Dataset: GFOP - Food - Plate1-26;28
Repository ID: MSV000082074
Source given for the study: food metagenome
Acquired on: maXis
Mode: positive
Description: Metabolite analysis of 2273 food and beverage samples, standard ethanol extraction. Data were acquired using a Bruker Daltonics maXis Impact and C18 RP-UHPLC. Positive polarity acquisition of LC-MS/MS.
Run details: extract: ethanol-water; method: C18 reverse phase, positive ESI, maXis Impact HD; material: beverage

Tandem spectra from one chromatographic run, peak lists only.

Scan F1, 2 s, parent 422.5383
#m/z  интенсивность
167.023  424
149.011  999
131.000  990
112.990  230

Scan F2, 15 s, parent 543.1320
#m/z  интенсивность
543.130  999
541.231  13
540.230  35
381.076  17
366.105  15
365.102  90
299.159  13
296.097  13
258.109  14
118.085  14

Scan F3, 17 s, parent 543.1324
#m/z  интенсивность
543.132  999
540.225  40
381.081  18
366.107  19
365.105  128
296.064  27
264.075  17
258.110  33
198.111  21
152.058  21

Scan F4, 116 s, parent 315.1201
#m/z  интенсивность
212.091  82
197.132  56
171.099  87
154.085  218
150.061  69
149.059  999
149.011  89
131.000  99
105.033  231
86.096  112

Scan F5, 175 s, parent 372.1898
#m/z  интенсивность
372.188  131
321.076  754
296.098  202
295.095  999
293.080  445
291.162  549
278.057  132
277.086  141
157.108  434
131.129  413

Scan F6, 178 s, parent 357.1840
#m/z  интенсивность
292.068  186
291.065  699
276.158  526
266.089  164
265.085  999
263.069  376
157.107  235
131.126  294
114.102  141
72.081  140

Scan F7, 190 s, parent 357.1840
#m/z  интенсивность
292.068  175
291.064  944
276.157  633
266.088  175
265.085  999
263.069  355
247.074  151
157.108  396
131.128  441
114.102  165

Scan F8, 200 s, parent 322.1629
#m/z  интенсивность
308.064  129
292.069  70
248.126  65
201.053  78
178.058  98
177.054  999
173.103  72
147.124  121
145.028  308
136.076  74

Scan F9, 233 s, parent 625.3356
#m/z  интенсивность
623.032  261
622.029  999
558.014  35
541.009  23
540.005  123
477.990  40
475.993  24
393.970  27
300.136  24
203.084  44

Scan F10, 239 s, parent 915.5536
#m/z  интенсивность
915.549  999
668.440  472
569.363  244
556.357  309
555.349  943
457.289  245
456.281  677
438.270  214
357.213  429
258.142  214

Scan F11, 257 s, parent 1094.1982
#m/z  интенсивность
1094.201  795
527.260  328
456.220  210
362.169  307
344.159  189
342.178  197
261.121  199
233.127  255
228.133  824
200.138  999

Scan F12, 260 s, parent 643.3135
#m/z  интенсивность
337.105  125
335.063  61
334.063  158
333.062  999
215.138  26
201.121  33
191.067  26
110.071  30
86.095  44
70.066  25
